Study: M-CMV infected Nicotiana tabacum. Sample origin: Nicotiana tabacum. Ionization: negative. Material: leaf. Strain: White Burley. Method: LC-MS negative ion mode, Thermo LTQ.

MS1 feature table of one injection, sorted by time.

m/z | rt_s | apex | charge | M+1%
937.5 | 366 | 4.4e4 | - | -
517.6 | 366 | 2.4e4 | - | -
939.5 | 366 | 2.1e4 | 1 | 42
106.8 | 366 | 2.1e4 | - | -
254.6 | 366 | 1.3e4 | - | -
938.5 | 367 | 3.3e4 | - | -
373.0 | 368 | 2.2e5 | 1 | 22
329.0 | 368 | 1.4e5 | 1 | 19
372.4 | 368 | 5.8e4 | - | -
328.4 | 368 | 1.8e4 | - | -
406.6 | 368 | 1.3e4 | - | -
134.3 | 368 | 8.0e3 | - | -
693.5 | 368 | 5.8e4 | 1 | 38
873.8 | 368 | 1.8e4 | - | -
671.6 | 368 | 1.3e4 | 1 | 50
661.8 | 368 | 8.9e3 | - | -
741.6 | 369 | 2.7e5 | 1 | 43
831.7 | 369 | 4.7e4 | 1 | 66
311.4 | 369 | 4.5e4 | 1 | 23
634.8 | 369 | 9.1e3 | - | -
873.1 | 370 | 1.1e4 | - | -
719.6 | 371 | 2.8e4 | 1 | 40
280.4 | 371 | 8.8e3 | - | -
911.6 | 372 | 9.1e3 | - | -
847.2 | 372 | 8.4e3 | - | -
923.6 | 373 | 1.4e5 | 1 | 73
821.7 | 373 | 1.3e4 | 1 | 42
910.5 | 373 | 9.4e3 | - | -
912.6 | 373 | 8.5e3 | - | -
889.2 | 373 | 1.4e4 | 1 | 60
662.2 | 373 | 1.3e4 | - | -
913.3 | 373 | 9.9e3 | - | -
643.2 | 373 | 8.7e3 | - | -
936.7 | 373 | 8.2e3 | - | -
775.8 | 373 | 7.7e3 | - | -
372.9 | 373 | 2.3e6 | 1 | 19
329.1 | 373 | 1.2e6 | 1 | 21
815.7 | 373 | 9.2e5 | 1 | 46
255.3 | 373 | 6.7e5 | 1 | 19
372.1 | 373 | 4.1e5 | - | -
659.2 | 373 | 3.1e5 | 1 | 40
328.4 | 373 | 3.0e5 | - | -
135.0 | 373 | 2.1e5 | 1 | 5
90.9 | 373 | 1.6e5 | 1 | 8
404.6 | 373 | 4.9e4 | 1 | 31
658.5 | 373 | 4.8e4 | - | -
926.6 | 373 | 2.4e4 | - | -
391.0 | 373 | 1.4e4 | - | -
167.0 | 373 | 8.9e3 | - | -
909.5 | 374 | 1.4e4 | - | -
400.7 | 374 | 8.7e3 | - | -
941.4 | 374 | 8.1e3 | 1 | 64
846.8 | 374 | 7.6e3 | - | -
923.0 | 374 | 2.4e4 | - | -
793.8 | 374 | 1.0e4 | 1 | 55
106.2 | 375 | 9.6e3 | - | -
667.5 | 375 | 8.2e3 | 1 | 44
144.9 | 379 | 4.1e4 | - | -
161.0 | 383 | 1.7e4 | - | -
92.2 | 390 | 8.4e3 | - | -
